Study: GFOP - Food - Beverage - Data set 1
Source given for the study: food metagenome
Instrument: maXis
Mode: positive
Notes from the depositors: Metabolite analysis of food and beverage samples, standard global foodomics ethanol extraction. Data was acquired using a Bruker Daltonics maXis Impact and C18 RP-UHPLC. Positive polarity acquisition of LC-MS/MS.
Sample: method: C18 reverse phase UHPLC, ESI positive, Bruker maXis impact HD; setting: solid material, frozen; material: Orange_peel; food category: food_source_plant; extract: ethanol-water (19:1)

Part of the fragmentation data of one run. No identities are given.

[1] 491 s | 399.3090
119.087 (2)
149.059 (4)
175.014 (3)
179.143 (47)
180.147 (8)
189.056 (6)
203.070 (2)
203.106 (15)
215.109 (3)
219.174 (3)
221.118 (5)
283.170 (3)
373.094 (4)
399.309 (100)

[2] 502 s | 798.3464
131.049 (2)
189.055 (52)
190.058 (7)
243.102 (44)
244.104 (8)
261.112 (100)
262.115 (14)
279.124 (6)
283.093 (9)
449.158 (3)
521.217 (17)
522.219 (7)
543.197 (8)
781.321 (3)

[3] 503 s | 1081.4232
189.053 (4)
190.059 (2)
243.101 (9)
244.106 (3)
261.112 (19)
262.116 (11)
283.093 (7)
301.103 (3)
525.185 (4)
543.198 (8)
561.211 (9)
562.221 (4)
803.311 (7)
1081.421 (100)

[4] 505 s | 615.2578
121.103 (9)
135.117 (17)
153.127 (29)
154.130 (8)
189.056 (79)
203.034 (100)
204.037 (13)
215.034 (7)
243.104 (33)
261.113 (44)
262.115 (9)
278.116 (6)
283.095 (7)
613.414 (18)

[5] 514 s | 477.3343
159.116 (2)
165.092 (3)
219.176 (16)
257.151 (19)
258.155 (4)
475.318 (18)
477.333 (100)

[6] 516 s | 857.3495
219.175 (2)
243.101 (3)
244.104 (2)
261.112 (3)
283.094 (6)
515.204 (7)
516.209 (2)
543.199 (31)
544.201 (10)
545.206 (2)
597.246 (2)
695.319 (6)
696.326 (5)
857.351 (100)

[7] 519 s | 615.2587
135.118 (9)
153.128 (26)
154.130 (4)
175.039 (5)
187.038 (9)
189.054 (36)
190.058 (4)
201.052 (10)
203.034 (73)
204.036 (8)
215.036 (6)
243.101 (100)
244.104 (17)
261.112 (8)

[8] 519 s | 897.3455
212.044 (8)
243.101 (12)
266.091 (6)
283.094 (11)
435.215 (13)
436.220 (11)
459.324 (17)
463.354 (17)
472.148 (8)
484.114 (9)
485.121 (10)
637.240 (9)
696.327 (8)
897.346 (100)

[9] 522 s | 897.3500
189.055 (7)
243.102 (17)
261.113 (19)
262.116 (9)
283.095 (11)
507.270 (9)
515.206 (58)
516.210 (14)
543.200 (67)
544.204 (22)
695.317 (14)
696.327 (51)
697.330 (23)
897.347 (100)

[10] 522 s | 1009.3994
153.128 (13)
203.035 (16)
261.112 (7)
283.095 (13)
454.230 (7)
484.115 (19)
485.119 (11)
637.240 (10)
808.381 (14)
809.377 (5)
838.261 (35)
839.263 (26)
840.268 (7)
1009.399 (100)

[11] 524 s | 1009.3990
203.034 (7)
261.111 (7)
283.094 (10)
484.114 (8)
637.235 (24)
638.244 (11)
655.253 (9)
807.371 (7)
808.382 (23)
809.381 (12)
838.262 (28)
839.264 (18)
840.269 (9)
1009.398 (100)

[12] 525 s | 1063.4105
189.054 (6)
243.102 (23)
244.105 (10)
261.112 (22)
262.115 (10)
263.115 (3)
283.095 (8)
517.222 (6)
525.197 (3)
543.198 (30)
544.204 (9)
803.301 (3)
821.317 (3)
1063.410 (100)

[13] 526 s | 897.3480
243.101 (7)
261.112 (7)
283.093 (7)
507.271 (6)
515.205 (41)
516.207 (12)
543.199 (58)
544.204 (17)
628.267 (8)
695.322 (15)
696.327 (51)
697.330 (21)
698.335 (6)
897.347 (100)

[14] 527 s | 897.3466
212.044 (12)
242.055 (8)
243.101 (21)
244.104 (10)
261.112 (12)
283.094 (9)
419.220 (9)
515.205 (24)
543.199 (51)
544.202 (15)
695.320 (12)
696.327 (46)
697.330 (21)
897.346 (100)

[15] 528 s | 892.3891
153.127 (6)
189.054 (15)
203.034 (20)
215.035 (8)
243.101 (100)
244.105 (17)
261.112 (67)
262.116 (11)
396.229 (6)
515.203 (7)
543.200 (20)
597.248 (11)
695.318 (6)
696.325 (17)

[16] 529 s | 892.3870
153.126 (16)
189.055 (27)
203.033 (68)
215.034 (19)
242.054 (14)
243.101 (92)
244.102 (14)
261.111 (100)
262.113 (16)
283.093 (13)
337.140 (13)
435.216 (13)
543.199 (17)
696.325 (18)

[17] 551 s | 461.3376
337.278 (11)
459.326 (45)
461.337 (100)

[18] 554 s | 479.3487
219.165 (5)
477.269 (5)
477.333 (19)
479.348 (100)

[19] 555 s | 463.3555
98.986 (3)
137.056 (2)
179.072 (2)
417.384 (2)
445.344 (2)
445.376 (2)
446.375 (2)
460.322 (3)
461.339 (15)
463.355 (100)

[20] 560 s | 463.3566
443.328 (4)
444.341 (4)
445.340 (4)
461.339 (66)
463.355 (100)

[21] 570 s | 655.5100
135.079 (5)
135.115 (6)
163.110 (5)
163.150 (6)
177.128 (6)
199.149 (4)
201.164 (6)
215.178 (7)
217.157 (19)
219.175 (100)
220.177 (17)
419.328 (8)
437.340 (60)
438.343 (23)

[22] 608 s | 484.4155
158.061 (4)
159.068 (5)
176.070 (14)
214.124 (5)
232.133 (9)
428.359 (7)
464.509 (3)
466.400 (4)
481.521 (3)
482.520 (4)
484.416 (100)

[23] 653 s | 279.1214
103.054 (4)
131.050 (44)
132.052 (6)
159.043 (11)
161.064 (3)
189.055 (100)
190.058 (7)
201.050 (10)
203.076 (4)
219.174 (4)
243.102 (7)
244.108 (3)

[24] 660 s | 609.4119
282.316 (6)
301.071 (6)
389.245 (6)
447.289 (8)
609.411 (100)

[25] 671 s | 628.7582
331.211 (3)
380.245 (3)
389.249 (6)
409.262 (6)
438.287 (7)
438.781 (3)
447.294 (10)
505.335 (7)
563.377 (6)
621.419 (3)
625.321 (3)
628.762 (100)

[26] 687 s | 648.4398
380.247 (3)
389.245 (4)
409.265 (5)
409.772 (3)
447.288 (3)
467.307 (4)
505.337 (4)
621.421 (4)
648.439 (100)

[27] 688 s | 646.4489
331.209 (59)
351.217 (56)
389.249 (63)
423.258 (50)
438.290 (77)
447.300 (100)
467.312 (85)
475.296 (53)
496.315 (57)
496.832 (48)
563.374 (75)
621.429 (80)

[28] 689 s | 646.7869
389.247 (100)
438.291 (38)
447.288 (39)
467.310 (52)
496.330 (47)
621.415 (52)

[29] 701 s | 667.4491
117.095 (4)
351.228 (4)
389.249 (3)
394.244 (3)
409.767 (3)
438.285 (6)
452.283 (4)
467.311 (5)
505.333 (6)
563.368 (3)
621.417 (4)
649.418 (3)
651.776 (4)
667.451 (100)

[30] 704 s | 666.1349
87.044 (53)
389.254 (59)
438.292 (54)
438.792 (36)
447.292 (41)
467.310 (35)
496.328 (61)
505.334 (62)
510.563 (43)
563.372 (61)
621.417 (64)
663.508 (100)
664.475 (34)
664.527 (35)
